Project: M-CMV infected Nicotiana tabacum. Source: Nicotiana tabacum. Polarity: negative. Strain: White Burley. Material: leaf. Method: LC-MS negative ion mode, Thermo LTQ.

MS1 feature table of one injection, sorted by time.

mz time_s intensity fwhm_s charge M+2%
242.2 374 1.9e3 8 - -
596.5 374 1.7e3 7 - -
866.7 374 1.5e3 3 - -
191.3 374 1.5e3 1 - -
205.1 374 1.5e3 22 - -
902.9 374 1.0e3 5 - -
949.4 374 9.3e2 6 - -
950.6 374 9.0e2 5 - -
954.6 374 7.9e2 7 - -
501.6 374 7.8e2 3 - -
825.9 374 1.7e3 5 1 -
175.1 374 1.4e3 53 - -
98.3 374 1.3e3 6 - -
393.1 374 1.2e3 4 - -
858.1 374 1.0e3 7 - -
355.4 375 3.0e3 3 - -
554.5 375 9.6e2 3 - -
496.5 375 8.7e2 2 - -
212.1 375 6.8e2 27 - -
736.7 375 6.5e2 3 - -
966.7 375 6.5e2 3 - -
242.9 375 2.9e3 7 - -
172.4 375 2.3e3 4 - -
278.6 375 1.7e3 10 - -
686.6 375 8.9e2 3 - -
176.1 375 6.0e2 24 - -
228.8 376 4.1e3 9 - -
888.2 376 7.9e2 3 - -
471.1 376 5.3e2 3 - -
242.8 376 4.2e3 3 - -
264.8 376 2.0e3 6 - -
612.9 376 8.3e2 4 - -
377.0 376 6.5e2 2 - -
316.8 376 5.9e2 5 - -
454.7 376 5.9e2 7 - -
880.8 376 5.2e2 4 - -
356.8 377 4.3e3 7 - -
440.7 377 1.4e3 5 - -
272.8 377 1.4e3 8 - -
745.2 377 1.0e3 2 - -
209.1 377 7.6e2 17 - -
971.4 377 6.9e2 2 - -
336.8 377 5.7e2 7 - -
313.3 377 5.5e2 4 - -
370.9 377 1.5e3 6 - -
235.1 377 7.4e2 14 - -
254.6 378 5.5e3 6 - -
111.4 378 4.5e3 3 - -
286.8 378 1.1e3 7 - -
460.2 378 8.3e2 6 - -
389.8 378 8.0e2 3 - -
188.1 378 7.7e2 15 - -
456.5 378 7.6e2 3 - -
408.8 378 7.3e2 3 - -
230.0 378 6.1e2 18 - -
133.0 378 4.1e3 34 - -
362.7 378 1.0e3 6 - -
433.0 378 7.5e2 6 - -
315.3 378 6.5e2 4 - -
417.9 378 5.5e2 6 - -
484.7 379 1.3e3 6 - -
378.7 379 1.1e3 4 - -
416.9 379 9.1e2 7 - -
506.9 379 7.4e2 6 - -
326.9 379 6.5e2 12 - -
264.3 379 1.6e3 4 - -
221.1 379 1.2e3 22 - -
356.3 379 1.1e3 3 - -
280.4 379 1.0e3 7 - -
364.8 379 6.3e2 8 - -
456.8 379 5.4e2 4 - -
440.0 379 5.2e2 2 - -
178.2 380 1.4e3 4 - -
386.9 380 7.6e2 10 - -
312.4 380 7.0e2 5 - -
384.8 380 6.8e2 6 - -
220.2 380 6.7e2 17 - -
226.1 380 6.6e2 15 - -
244.1 380 5.5e2 14 - -
296.3 380 5.4e2 6 - -
250.9 380 2.3e3 10 - -
206.3 380 8.5e2 5 - -
203.0 380 5.9e2 18 - -
160.2 381 2.2e3 7 - -
228.3 381 1.6e3 5 - -
172.1 381 1.2e3 22 - -
348.2 381 8.7e2 5 - -
378.6 381 7.9e2 4 - -
118.1 381 2.0e3 24 - -
394.9 381 8.0e2 8 1 -
286.3 381 6.8e2 5 - -
314.6 382 7.4e2 5 - -
247.0 382 6.0e2 15 - -
267.0 383 7.9e2 16 - -
433.5 383 6.9e2 6 - -
258.5 383 6.1e2 3 - -
128.0 384 1.9e3 29 - -
400.3 384 9.6e2 3 - -
192.1 384 6.7e2 10 - -
110.1 384 6.3e2 37 - -
